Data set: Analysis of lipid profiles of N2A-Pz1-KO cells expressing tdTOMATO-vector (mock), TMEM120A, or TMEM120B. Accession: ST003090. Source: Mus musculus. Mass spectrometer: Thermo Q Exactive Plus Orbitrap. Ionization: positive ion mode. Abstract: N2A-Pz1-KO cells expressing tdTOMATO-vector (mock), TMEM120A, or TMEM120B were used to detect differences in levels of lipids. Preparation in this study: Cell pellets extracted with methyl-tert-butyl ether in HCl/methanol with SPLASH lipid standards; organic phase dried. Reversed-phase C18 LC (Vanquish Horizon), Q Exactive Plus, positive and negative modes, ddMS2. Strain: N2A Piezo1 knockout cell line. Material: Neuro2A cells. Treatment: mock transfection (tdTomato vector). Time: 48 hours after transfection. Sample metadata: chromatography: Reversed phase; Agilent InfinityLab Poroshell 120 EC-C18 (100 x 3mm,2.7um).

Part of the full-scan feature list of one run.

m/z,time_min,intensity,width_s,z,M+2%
583.4155,10.05,1.4e5,11,-,-
318.2188,10.05,1.2e5,9,-,-
374.2894,10.05,7.5e4,27,-,-
350.3258,10.06,4.5e5,15,-,-
604.3940,10.06,9.3e4,12,1,-
420.3312,10.06,1.6e5,23,1,-
582.4121,10.07,4.6e5,12,-,-
333.2993,10.07,2.0e5,16,1,-
420.4040,10.07,1.6e5,15,1,-
340.3932,10.07,1.5e5,12,1,-
557.4125,10.07,1.5e5,8,2,-
774.5924,10.08,3.2e5,11,1,11
454.3884,10.08,1.0e5,12,-,-
351.3292,10.09,9.3e4,16,-,-
317.2681,10.09,8.6e4,12,-,-
550.2874,10.12,2.1e5,19,1,-
337.2707,10.12,1.5e5,11,1,-
535.3995,10.12,1.3e5,9,2,-
339.2500,10.12,1.2e5,11,-,-
681.3599,10.12,1.0e5,11,-,-
334.2946,10.12,7.6e4,21,-,-
464.3130,10.12,8.2e4,12,1,-
411.1713,10.14,2.8e5,17,1,-
416.3727,10.15,1.2e5,13,-,-
730.5662,10.16,4.0e5,10,1,9
300.2892,10.17,1.6e5,11,-,-
495.3270,10.17,1.3e5,21,1,-
466.3286,10.18,4.1e5,12,1,-
697.3371,10.18,1.6e5,9,-,-
513.3865,10.18,1.1e5,10,2,-
315.2524,10.18,9.5e4,13,-,-
674.4615,10.18,8.6e4,10,1,-
711.3968,10.18,7.4e4,10,-,-
697.3617,10.19,2.1e5,11,-,-
675.2601,10.19,1.5e5,10,1,-
420.3102,10.19,1.3e5,12,1,-
425.2655,10.19,1.1e5,9,1,-
596.3553,10.19,9.4e4,12,-,-
680.4486,10.20,1.8e5,13,-,-
710.3934,10.20,1.8e5,12,-,-
425.3020,10.20,9.9e4,17,-,-
740.4311,10.21,1.9e5,11,1,-
379.2836,10.21,1.7e5,12,1,15
668.3465,10.21,1.6e5,12,1,-
309.2754,10.21,1.2e5,10,1,-
322.2708,10.21,8.8e4,11,-,-
698.3652,10.21,7.9e4,10,-,-
501.3750,10.21,7.3e4,14,-,-
396.3102,10.22,3.6e5,11,-,-
319.2627,10.22,7.3e4,11,-,-
401.2656,10.23,3.2e5,10,1,-
301.2925,10.23,7.4e4,12,-,-
306.2997,10.24,1.8e5,13,1,-
372.3102,10.24,1.8e5,14,1,-
406.3520,10.24,1.0e5,16,-,-
681.4521,10.24,7.4e4,13,-,-
686.5401,10.25,5.4e5,10,1,9
411.3074,10.25,1.3e5,17,-,-
311.2549,10.25,2.2e5,11,1,-
427.3888,10.25,1.8e5,11,1,-
377.2656,10.25,1.7e5,11,1,-
397.3139,10.25,9.9e4,10,-,-
622.4070,10.25,8.9e4,18,-,-
491.3736,10.25,8.8e4,9,2,-
964.7128,10.25,7.7e4,9,-,-
636.4590,10.26,3.6e5,18,1,-
556.3390,10.27,3.1e5,19,1,-
496.3757,10.27,1.8e5,12,1,-
636.4228,10.27,1.1e5,16,1,-
566.3444,10.27,9.7e4,13,-,-
798.5115,10.27,8.0e4,26,-,-
307.2263,10.28,3.2e5,11,1,-
554.3440,10.28,9.6e4,12,1,-
355.2838,10.28,9.3e4,12,1,-
457.3492,10.29,8.8e4,13,-,-
631.3296,10.30,1.2e5,13,-,-
562.3262,10.30,9.5e4,10,-,-
628.3553,10.31,1.2e5,10,-,-
574.3859,10.31,1.0e5,20,-,-
375.3099,10.32,9.5e4,10,-,-
400.3779,10.32,9.1e4,15,-,-
920.6868,10.32,8.3e4,10,-,-
389.2655,10.32,8.0e4,12,-,-
642.5141,10.33,6.4e5,11,1,8
330.2996,10.33,1.4e5,15,-,-
301.3208,10.34,1.1e5,11,1,-
455.4565,10.34,7.9e4,13,-,-
704.4850,10.35,1.5e5,22,-,-
357.3833,10.35,1.5e5,11,-,-
354.3360,10.35,1.4e5,18,1,-
356.3516,10.35,8.9e4,19,1,-
408.3314,10.35,7.1e4,11,-,-
441.4409,10.36,8.2e4,17,-,-
371.3990,10.37,1.0e5,13,1,-
447.3471,10.37,7.1e4,8,2,-
876.6604,10.38,1.0e5,11,1,-
305.2471,10.38,1.4e5,18,1,-
522.4514,10.38,7.6e4,12,-,-
694.4642,10.39,1.4e5,12,1,-
323.2549,10.39,7.8e4,13,-,-
706.4643,10.39,7.1e4,11,1,-
769.5456,10.40,9.7e4,8,2,-
583.3845,10.40,8.4e4,9,1,-
413.3230,10.40,7.6e4,11,-,-
504.3061,10.41,7.0e5,11,-,-
580.3600,10.41,2.7e5,16,1,-
682.4644,10.41,2.1e5,12,1,-
662.4744,10.41,1.1e5,17,-,-
399.3074,10.41,7.4e4,11,-,-
408.3676,10.42,5.5e5,12,1,-
326.3047,10.42,2.1e5,11,1,-
367.3201,10.42,1.7e5,16,1,-
520.3394,10.42,1.1e5,24,-,-
832.6342,10.43,1.1e5,10,1,-
391.3410,10.43,9.7e4,12,-,-
492.4615,10.43,8.4e4,12,-,-
718.4618,10.44,1.8e5,10,1,-
478.4461,10.44,1.2e5,11,-,-
321.2415,10.44,9.3e4,4,-,-
408.3598,10.44,7.0e4,10,-,-
664.4536,10.44,1.5e5,17,1,-
526.2872,10.44,1.2e5,13,-,-
690.4690,10.44,1.1e5,29,1,-
336.3254,10.44,7.8e4,17,1,-
662.4380,10.44,7.4e4,15,1,-
554.3209,10.45,1.6e5,21,1,-
747.5327,10.45,1.2e5,11,2,-
422.3258,10.45,1.2e5,12,1,-
435.3463,10.46,1.1e5,16,1,-
344.2613,10.46,7.3e4,11,-,-
427.2813,10.47,7.8e4,11,-,-
427.3023,10.48,9.2e4,12,-,-
337.2706,10.50,2.5e5,18,1,-
620.3913,10.50,8.2e4,14,-,-
725.5196,10.51,1.9e5,9,2,-
621.3095,10.51,1.0e5,12,-,-
482.4044,10.52,1.8e5,13,1,12
487.3597,10.53,5.5e5,11,1,4
301.2132,10.53,1.4e5,12,-,-
332.3152,10.53,1.3e5,17,-,-
788.6078,10.53,1.3e5,11,-,-
465.3780,10.54,1.8e5,10,1,-
531.3245,10.55,3.9e5,24,-,-
364.3414,10.55,3.3e5,12,1,-
353.2293,10.55,2.5e5,25,1,-
434.4198,10.55,1.4e5,10,1,-
332.2870,10.56,5.1e5,11,-,-
703.5066,10.56,2.6e5,8,2,-
314.2764,10.56,2.4e5,10,-,-
379.2618,10.56,1.3e5,12,-,-
374.3068,10.56,1.2e5,11,-,-
552.3029,10.57,3.4e5,23,-,-
320.2579,10.57,2.6e5,12,1,-
376.3415,10.57,2.2e5,11,-,-
628.1938,10.57,7.0e4,10,-,-
347.3150,10.57,1.0e5,11,-,-
511.3476,10.57,7.9e4,17,-,-
369.2395,10.58,1.3e5,11,1,-
327.3364,10.59,4.1e5,13,1,-
325.2132,10.59,1.1e5,12,-,-
553.3062,10.59,9.3e4,24,-,-
369.3833,10.59,7.0e4,12,1,-
678.4693,10.60,5.5e5,18,-,-
722.4956,10.60,5.2e5,14,1,9
681.4935,10.60,3.0e5,11,2,-
744.5819,10.60,1.8e5,11,1,-
315.2888,10.60,1.6e5,16,-,-
744.4774,10.60,7.2e4,16,1,-
403.2812,10.63,1.3e5,19,1,-
342.3111,10.63,8.6e4,12,-,-
349.2368,10.63,7.4e4,12,-,-
659.4805,10.64,3.2e5,9,2,-
679.4728,10.64,2.2e5,19,-,-
654.3675,10.64,9.3e4,12,1,-
708.4800,10.64,8.0e4,32,1,-
558.3545,10.65,1.9e5,22,1,-
700.5558,10.66,1.6e5,13,-,-
738.4610,10.66,7.8e4,10,1,-
314.3047,10.69,2.1e5,13,-,-
701.5593,10.69,7.6e4,11,-,-
637.9691,10.70,2.5e5,11,1,-
320.3154,10.70,1.7e5,12,1,-
638.4708,10.70,9.5e4,8,2,-
637.4675,10.72,3.2e5,10,-,-
576.4015,10.73,2.3e5,21,1,-
538.3859,10.73,1.7e5,11,1,-
401.3408,10.73,1.2e5,21,1,-
466.4096,10.74,6.5e5,11,1,-
303.2888,10.74,2.2e5,12,-,-
325.2706,10.74,1.2e5,11,-,-
387.3285,10.74,1.0e5,10,-,-
606.4097,10.74,1.0e5,12,-,-
471.3649,10.74,7.4e4,11,-,-
584.4278,10.75,4.8e5,12,1,6
615.4543,10.75,3.1e5,11,1,-
346.3317,10.75,7.8e4,24,-,-
347.2187,10.76,1.3e5,10,-,-
657.5331,10.76,7.8e4,10,-,-
386.3252,10.76,5.2e5,10,-,-
381.3697,10.76,4.4e5,10,-,-
